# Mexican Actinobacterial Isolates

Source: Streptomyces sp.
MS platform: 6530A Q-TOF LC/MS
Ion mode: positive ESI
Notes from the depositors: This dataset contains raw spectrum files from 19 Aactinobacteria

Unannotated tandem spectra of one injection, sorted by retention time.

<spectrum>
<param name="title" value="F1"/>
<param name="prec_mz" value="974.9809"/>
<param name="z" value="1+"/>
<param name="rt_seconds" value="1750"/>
<productMz>55.051 57.070 85.099 97.092 111.081 303.319 443.448 446.000 626.420</productMz>
<RelativeIntensity>0.33 1.00 0.23 0.10 0.15 0.07 0.05 0.14 0.15</RelativeIntensity>
</spectrum>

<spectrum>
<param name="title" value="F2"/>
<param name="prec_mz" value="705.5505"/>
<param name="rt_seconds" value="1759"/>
<productMz>57.068 67.054 69.070 69.095 70.070 71.082 81.067 96.089 109.101 111.113 121.097 563.691 564.505 705.549</productMz>
<RelativeIntensity>0.47 0.27 0.52 0.11 0.23 0.27 1.00 0.28 0.52 0.29 0.41 0.19 0.40 0.09</RelativeIntensity>
</spectrum>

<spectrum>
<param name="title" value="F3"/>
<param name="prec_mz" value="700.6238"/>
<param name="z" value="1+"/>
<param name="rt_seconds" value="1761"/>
<productMz>55.022 57.067 89.008 115.021 143.015 205.072 308.259 507.056 556.374</productMz>
<RelativeIntensity>0.57 0.02 0.39 0.72 1.00 0.12 0.08 0.04 0.04</RelativeIntensity>
</spectrum>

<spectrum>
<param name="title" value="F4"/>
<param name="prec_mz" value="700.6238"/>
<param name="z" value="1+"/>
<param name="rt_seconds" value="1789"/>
<productMz>55.017 89.005 89.453 89.477 115.020</productMz>
<RelativeIntensity>1.00 0.37 0.08 0.04 0.22</RelativeIntensity>
</spectrum>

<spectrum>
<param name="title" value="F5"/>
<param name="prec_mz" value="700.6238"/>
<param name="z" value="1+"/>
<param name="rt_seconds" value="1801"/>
<productMz>55.020 89.003 115.021 143.015 340.344</productMz>
<RelativeIntensity>1.00 0.30 0.76 0.57 0.04</RelativeIntensity>
</spectrum>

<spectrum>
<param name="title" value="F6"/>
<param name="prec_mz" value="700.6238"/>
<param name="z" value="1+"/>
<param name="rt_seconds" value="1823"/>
<productMz>55.018 89.004 115.026 454.809</productMz>
<RelativeIntensity>0.27 0.17 0.16 1.00</RelativeIntensity>
</spectrum>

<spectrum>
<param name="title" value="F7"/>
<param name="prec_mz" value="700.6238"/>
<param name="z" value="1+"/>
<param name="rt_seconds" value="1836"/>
<productMz>55.018 87.473 89.762 143.009</productMz>
<RelativeIntensity>1.00 0.09 0.13 0.71</RelativeIntensity>
</spectrum>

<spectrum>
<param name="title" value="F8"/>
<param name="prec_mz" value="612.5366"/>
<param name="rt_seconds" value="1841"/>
<productMz>84.086 87.091 113.069 115.084 309.290 352.306</productMz>
<RelativeIntensity>0.13 0.32 0.20 1.00 0.19 0.19</RelativeIntensity>
</spectrum>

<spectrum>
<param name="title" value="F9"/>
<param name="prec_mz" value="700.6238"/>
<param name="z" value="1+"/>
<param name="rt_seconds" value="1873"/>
<productMz>55.019 73.024 89.006 115.014 136.068 164.001</productMz>
<RelativeIntensity>0.33 0.23 0.23 1.00 0.10 0.05</RelativeIntensity>
</spectrum>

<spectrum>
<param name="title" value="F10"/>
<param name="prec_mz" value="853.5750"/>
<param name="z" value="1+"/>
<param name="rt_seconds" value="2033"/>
<productMz>57.072 67.052 69.069 85.101 95.083 109.100 123.113 239.229 285.080 355.311 593.542</productMz>
<RelativeIntensity>1.00 0.23 0.04 0.45 0.36 0.58 0.28 0.13 0.36 0.39 0.23</RelativeIntensity>
</spectrum>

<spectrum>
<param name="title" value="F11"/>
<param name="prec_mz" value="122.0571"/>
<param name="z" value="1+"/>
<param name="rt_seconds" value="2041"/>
<productMz>80.049 80.262 80.843 122.056</productMz>
<RelativeIntensity>1.00 0.11 0.12 0.23</RelativeIntensity>
</spectrum>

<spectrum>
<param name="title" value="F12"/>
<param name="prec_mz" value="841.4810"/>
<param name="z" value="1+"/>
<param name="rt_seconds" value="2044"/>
<productMz>123.118 124.940 128.950 268.922 268.975 286.992 289.174 304.989 563.261 638.914</productMz>
<RelativeIntensity>0.08 0.13 0.15 0.02 0.04 1.00 0.04 0.05 0.14 0.02</RelativeIntensity>
</spectrum>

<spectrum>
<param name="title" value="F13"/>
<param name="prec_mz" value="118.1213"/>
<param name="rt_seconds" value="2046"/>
<productMz>87.110 100.075 100.999 101.076 118.117</productMz>
<RelativeIntensity>0.15 1.00 0.08 0.23 0.65</RelativeIntensity>
</spectrum>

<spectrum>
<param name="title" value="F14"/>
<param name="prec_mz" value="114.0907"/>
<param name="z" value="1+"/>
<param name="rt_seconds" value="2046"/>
<productMz>72.080 72.939 73.067 114.089</productMz>
<RelativeIntensity>0.22 0.28 0.15 1.00</RelativeIntensity>
</spectrum>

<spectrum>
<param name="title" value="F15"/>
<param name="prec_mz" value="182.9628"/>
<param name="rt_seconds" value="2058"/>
<productMz>91.054 93.970 96.940 97.960 105.033</productMz>
<RelativeIntensity>0.61 0.13 0.54 1.00 0.15</RelativeIntensity>
</spectrum>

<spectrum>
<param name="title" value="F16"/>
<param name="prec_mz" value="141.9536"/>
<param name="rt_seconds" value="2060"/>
<productMz>56.941 97.968 100.074 101.080</productMz>
<RelativeIntensity>0.08 0.26 1.00 0.28</RelativeIntensity>
</spectrum>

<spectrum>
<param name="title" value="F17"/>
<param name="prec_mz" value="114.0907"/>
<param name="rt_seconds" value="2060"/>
<productMz>57.074 85.960 114.088</productMz>
<RelativeIntensity>0.35 0.08 1.00</RelativeIntensity>
</spectrum>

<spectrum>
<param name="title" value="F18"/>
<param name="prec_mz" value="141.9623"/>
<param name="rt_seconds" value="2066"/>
<productMz>56.942 60.046 67.935 97.970 100.077 101.082 109.968 122.963</productMz>
<RelativeIntensity>0.17 0.34 0.21 0.60 1.00 0.18 0.27 0.04</RelativeIntensity>
</spectrum>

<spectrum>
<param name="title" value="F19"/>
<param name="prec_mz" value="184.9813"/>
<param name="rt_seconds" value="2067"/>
<productMz>84.943 97.951 98.961 99.968 115.934 125.954</productMz>
<RelativeIntensity>0.06 0.09 0.18 1.00 0.25 0.05</RelativeIntensity>
</spectrum>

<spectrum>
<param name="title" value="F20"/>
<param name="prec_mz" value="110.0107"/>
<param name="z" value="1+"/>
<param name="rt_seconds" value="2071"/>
<productMz>68.993 69.035 81.937 90.950 100.955</productMz>
<RelativeIntensity>1.00 0.06 0.48 0.05 0.13</RelativeIntensity>
</spectrum>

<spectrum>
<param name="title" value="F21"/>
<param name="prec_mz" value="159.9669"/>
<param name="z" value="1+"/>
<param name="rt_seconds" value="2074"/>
<productMz>56.944 67.054 90.887 95.952 97.969 98.960 100.933 113.962 141.954</productMz>
<RelativeIntensity>0.20 0.01 0.01 0.02 1.00 0.02 0.21 0.05 0.04</RelativeIntensity>
</spectrum>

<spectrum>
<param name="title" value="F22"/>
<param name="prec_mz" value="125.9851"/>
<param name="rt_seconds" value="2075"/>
<productMz>75.946 81.935 82.917 84.959 85.025 97.929</productMz>
<RelativeIntensity>0.12 0.04 0.03 1.00 0.15 0.13</RelativeIntensity>
</spectrum>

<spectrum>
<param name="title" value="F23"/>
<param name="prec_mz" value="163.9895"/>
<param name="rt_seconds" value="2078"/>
<productMz>81.938 86.955 95.956 100.959 113.969 122.963</productMz>
<RelativeIntensity>1.00 0.07 0.27 0.08 0.38 0.25</RelativeIntensity>
</spectrum>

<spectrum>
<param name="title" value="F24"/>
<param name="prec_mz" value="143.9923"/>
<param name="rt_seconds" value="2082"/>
<productMz>55.941 73.028 73.897 83.942 84.959 97.988 98.964 99.968</productMz>
<RelativeIntensity>0.01 0.16 0.02 0.07 1.00 0.13 0.06 0.06</RelativeIntensity>
</spectrum>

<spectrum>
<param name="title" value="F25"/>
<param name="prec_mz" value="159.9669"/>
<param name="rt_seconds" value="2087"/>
<productMz>56.943 72.934 95.088 97.969 99.935 100.893 100.931</productMz>
<RelativeIntensity>0.28 0.09 0.13 1.00 0.05 0.02 0.25</RelativeIntensity>
</spectrum>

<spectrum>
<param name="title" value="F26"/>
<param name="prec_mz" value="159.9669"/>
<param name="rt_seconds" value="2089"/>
<productMz>56.943 74.953 97.970 98.965 141.958</productMz>
<RelativeIntensity>0.43 0.03 1.00 0.04 0.33</RelativeIntensity>
</spectrum>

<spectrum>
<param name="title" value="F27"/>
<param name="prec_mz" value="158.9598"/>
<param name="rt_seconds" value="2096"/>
<productMz>55.945 96.972 97.969 99.929 112.961 113.964 114.975</productMz>
<RelativeIntensity>0.26 0.08 0.60 0.19 0.31 1.00 0.18</RelativeIntensity>
</spectrum>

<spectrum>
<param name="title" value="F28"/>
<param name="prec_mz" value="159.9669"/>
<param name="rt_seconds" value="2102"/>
<productMz>56.945 97.967 98.044 141.954 141.994</productMz>
<RelativeIntensity>0.66 1.00 0.17 0.14 0.05</RelativeIntensity>
</spectrum>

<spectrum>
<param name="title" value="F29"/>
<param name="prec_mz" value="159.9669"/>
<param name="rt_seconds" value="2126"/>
<productMz>56.940 97.969 100.929 113.963</productMz>
<RelativeIntensity>0.13 1.00 0.03 0.16</RelativeIntensity>
</spectrum>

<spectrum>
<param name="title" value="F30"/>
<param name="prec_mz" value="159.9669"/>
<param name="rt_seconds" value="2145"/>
<productMz>56.943 60.048 97.969 98.036 100.928 141.954</productMz>
<RelativeIntensity>0.16 0.13 1.00 0.02 0.24 0.04</RelativeIntensity>
</spectrum>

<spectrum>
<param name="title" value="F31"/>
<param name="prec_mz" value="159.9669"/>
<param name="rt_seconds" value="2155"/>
<productMz>56.942 66.324 73.124 97.968 98.231 100.385 100.928 142.297</productMz>
<RelativeIntensity>0.26 0.05 0.03 1.00 0.11 0.09 0.25 0.02</RelativeIntensity>
</spectrum>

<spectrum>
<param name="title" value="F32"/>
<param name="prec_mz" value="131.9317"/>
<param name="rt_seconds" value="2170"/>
<productMz>72.934 91.053 91.118</productMz>
<RelativeIntensity>0.81 1.00 0.05</RelativeIntensity>
</spectrum>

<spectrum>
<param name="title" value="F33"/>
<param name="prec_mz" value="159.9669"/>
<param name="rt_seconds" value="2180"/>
<productMz>56.940 97.968 100.928 109.959 141.963 155.913</productMz>
<RelativeIntensity>0.04 1.00 0.25 0.11 0.23 0.06</RelativeIntensity>
</spectrum>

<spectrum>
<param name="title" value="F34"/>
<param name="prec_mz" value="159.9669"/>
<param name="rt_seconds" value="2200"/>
<productMz>56.942 69.030 97.970 100.929 109.966 141.963</productMz>
<RelativeIntensity>0.61 0.13 1.00 0.13 0.27 0.06</RelativeIntensity>
</spectrum>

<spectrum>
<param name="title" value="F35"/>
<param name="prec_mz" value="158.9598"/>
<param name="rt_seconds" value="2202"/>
<productMz>55.932 99.948 117.933 156.524</productMz>
<RelativeIntensity>1.00 0.53 0.86 0.38</RelativeIntensity>
</spectrum>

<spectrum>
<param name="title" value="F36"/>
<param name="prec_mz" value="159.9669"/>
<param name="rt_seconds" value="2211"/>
<productMz>56.942 72.935 97.968 124.942 141.958</productMz>
<RelativeIntensity>0.13 0.03 1.00 0.24 0.04</RelativeIntensity>
</spectrum>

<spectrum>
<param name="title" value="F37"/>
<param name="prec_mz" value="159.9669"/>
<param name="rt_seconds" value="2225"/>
<productMz>56.942 97.968 99.932 115.974</productMz>
<RelativeIntensity>0.15 1.00 0.10 0.08</RelativeIntensity>
</spectrum>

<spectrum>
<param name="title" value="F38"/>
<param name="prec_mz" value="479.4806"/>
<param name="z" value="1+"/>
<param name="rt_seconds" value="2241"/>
<productMz>55.054 69.071 71.323 419.803</productMz>
<RelativeIntensity>0.22 1.00 0.06 0.12</RelativeIntensity>
</spectrum>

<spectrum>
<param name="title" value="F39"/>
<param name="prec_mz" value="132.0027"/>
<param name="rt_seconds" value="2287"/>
<productMz>56.941 72.938 88.012 90.976</productMz>
<RelativeIntensity>0.32 0.04 1.00 0.43</RelativeIntensity>
</spectrum>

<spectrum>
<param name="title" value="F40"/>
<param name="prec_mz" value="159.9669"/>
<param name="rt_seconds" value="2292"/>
<productMz>56.944 97.969 100.931 123.891 141.914 141.958</productMz>
<RelativeIntensity>0.38 1.00 0.13 0.02 0.03 0.14</RelativeIntensity>
</spectrum>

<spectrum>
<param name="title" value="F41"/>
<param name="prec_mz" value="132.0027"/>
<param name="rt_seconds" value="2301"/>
<productMz>72.936 88.011 113.961</productMz>
<RelativeIntensity>0.28 0.32 1.00</RelativeIntensity>
</spectrum>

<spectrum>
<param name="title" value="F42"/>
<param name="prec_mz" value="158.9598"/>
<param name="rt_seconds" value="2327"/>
<productMz>56.944 72.933 96.968 112.954 116.974 117.934 140.954</productMz>
<RelativeIntensity>0.07 0.05 0.49 0.08 1.00 0.30 0.21</RelativeIntensity>
</spectrum>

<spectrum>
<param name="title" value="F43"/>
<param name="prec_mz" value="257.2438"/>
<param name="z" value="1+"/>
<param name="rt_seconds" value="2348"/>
<productMz>59.052 69.073 203.920 210.837 211.048</productMz>
<RelativeIntensity>1.00 0.39 0.37 0.15 0.50</RelativeIntensity>
</spectrum>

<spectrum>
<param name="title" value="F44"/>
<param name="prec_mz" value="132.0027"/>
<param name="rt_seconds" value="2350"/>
<productMz>72.937 92.252</productMz>
<RelativeIntensity>1.00 0.09</RelativeIntensity>
</spectrum>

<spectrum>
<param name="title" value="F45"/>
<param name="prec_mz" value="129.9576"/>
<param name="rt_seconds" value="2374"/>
<productMz>56.934 71.924 72.936 73.063</productMz>
<RelativeIntensity>0.67 0.35 0.18 1.00</RelativeIntensity>
</spectrum>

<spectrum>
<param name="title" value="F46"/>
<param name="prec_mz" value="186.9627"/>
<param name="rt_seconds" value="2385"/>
<productMz>55.933 88.947 88.963 127.945 145.925</productMz>
<RelativeIntensity>1.00 0.12 0.12 0.39 0.69</RelativeIntensity>
</spectrum>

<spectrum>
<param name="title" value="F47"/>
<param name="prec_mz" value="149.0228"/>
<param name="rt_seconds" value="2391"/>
<productMz>65.035 84.935 98.962 100.948</productMz>
<RelativeIntensity>1.00 0.69 0.10 0.27</RelativeIntensity>
</spectrum>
